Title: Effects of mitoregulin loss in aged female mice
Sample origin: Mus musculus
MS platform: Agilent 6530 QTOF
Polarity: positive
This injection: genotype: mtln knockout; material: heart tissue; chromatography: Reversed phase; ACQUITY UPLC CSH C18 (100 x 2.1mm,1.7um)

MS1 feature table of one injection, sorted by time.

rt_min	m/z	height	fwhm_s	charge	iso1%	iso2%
2.84	455.287	4.4e3	12	1	24	-
2.84	533.415	3.4e3	11	-	-	-
2.84	278.248	2.4e3	21	1	29	-
2.84	477.350	2.0e3	11	-	-	-
2.85	454.278	1.3e4	10	-	-	-
2.85	519.400	4.6e3	10	-	-	-
2.85	549.364	2.9e3	40	3	92	-
2.85	332.208	2.1e3	11	-	-	-
2.86	244.191	4.5e3	11	1	19	-
2.86	342.335	2.8e3	8	1	28	-
2.86	250.176	2.0e3	9	-	-	-
2.87	470.256	2.6e3	6	1	32	-
2.87	720.451	1.7e3	20	1	49	-
2.89	392.294	1.7e3	9	-	-	-
2.90	702.536	1.7e3	15	-	-	-
2.91	287.158	4.3e3	9	1	21	-
2.91	405.780	1.9e3	87	-	-	-
2.92	510.356	7.5e3	10	1	33	-
2.92	498.318	1.8e3	14	-	-	-
2.92	647.408	1.8e3	9	-	-	-
2.96	326.305	3.9e3	16	-	-	-
2.96	614.484	2.2e3	13	1	38	-
2.96	658.506	2.0e3	14	-	-	-
2.96	532.311	1.7e3	4	-	-	-
2.97	664.736	2.5e3	16	-	-	-
2.97	493.317	2.0e3	68	-	-	-
2.98	548.302	1.2e4	8	-	-	-
2.98	618.379	4.9e3	9	1	44	-
2.98	664.066	3.7e3	14	1	34	-
2.98	570.450	3.3e3	11	-	-	-
2.98	632.401	2.9e3	8	1	41	-
2.99	452.373	2.1e4	9	1	33	7
2.99	502.319	3.8e3	34	-	-	-
2.99	541.035	2.0e3	10	-	-	-
2.99	425.359	1.9e3	13	-	-	-
2.99	439.198	1.8e3	11	1	35	-
2.99	308.294	1.7e3	13	-	-	-
3.00	526.438	6.6e3	9	-	-	-
3.00	348.287	3.2e3	15	-	-	-
3.00	442.442	1.7e3	3	-	-	-
3.02	380.337	3.5e3	9	1	32	-
3.02	505.326	2.1e3	42	-	-	-
3.03	482.404	2.9e3	14	1	36	-
3.03	438.380	2.8e3	17	-	-	-
3.03	319.288	1.9e3	9	-	-	-
3.04	414.357	1.2e4	9	1	28	-
3.04	441.441	5.6e3	9	1	31	-
3.04	664.395	4.7e3	33	-	-	-
3.04	351.246	1.8e3	14	-	-	-
3.05	455.456	3.0e3	10	-	-	-
3.05	550.031	1.8e3	93	-	-	-
3.06	451.302	5.2e3	7	-	-	-
3.06	368.351	5.1e3	7	1	30	-
3.06	673.103	5.0e3	92	-	-	-
3.08	400.329	1.5e4	6	-	-	-
3.08	462.378	4.8e3	7	1	32	-
3.08	339.291	3.7e3	7	-	-	-
3.08	518.440	3.0e3	6	-	-	-
3.08	516.422	2.4e3	7	1	39	-
3.08	442.301	1.7e3	8	-	-	-
3.09	434.347	2.3e4	7	1	29	5
3.09	357.300	1.2e4	6	-	-	-
3.09	455.279	8.2e3	6	1	27	14
3.09	504.425	5.7e3	6	1	38	-
3.09	423.329	4.9e3	6	-	-	-
3.09	446.334	2.6e3	6	-	-	-
3.09	460.276	2.3e3	35	-	-	-
3.09	347.217	2.2e3	8	-	-	-
3.10	672.436	6.4e3	92	-	-	-
3.10	592.390	2.7e3	16	3	70	-
3.10	664.884	2.5e3	10	2	92	-
3.11	457.436	1.8e3	9	-	-	-
3.12	392.308	6.6e3	12	-	-	-
3.12	280.263	2.8e3	7	-	-	-
3.13	592.057	2.3e3	19	-	-	-
3.15	476.571	2.5e3	43	-	-	-
3.15	492.980	2.0e3	80	-	-	-
3.15	541.037	2.0e3	25	-	-	-
3.15	333.299	2.0e3	9	-	-	-
3.17	504.578	3.6e3	54	-	-	-
3.17	173.078	2.1e3	115	-	-	-
3.18	439.425	1.6e4	10	1	32	-
3.18	453.441	1.2e4	10	1	34	-
3.18	739.467	3.0e3	63	-	-	-
3.18	725.615	1.7e3	6	1	60	-
3.19	390.276	4.1e3	13	-	-	-
3.19	659.407	3.3e3	7	1	42	-
3.19	397.376	2.3e3	7	-	-	-
3.19	303.130	1.7e3	36	-	-	-
3.21	672.768	7.8e3	90	-	-	-
3.22	227.198	1.8e3	18	-	-	-
3.22	446.399	1.8e3	5	-	-	-
3.23	228.195	1.9e4	7	1	14	-
3.23	226.180	6.8e3	6	-	-	-
3.23	484.361	2.8e3	7	-	-	-
3.23	244.191	2.6e3	9	-	-	-
3.24	780.975	2.4e3	15	2	100	-
3.24	168.121	2.0e3	296	-	-	-
3.25	223.116	2.3e3	43	-	-	-
3.25	541.357	1.6e3	9	-	-	-
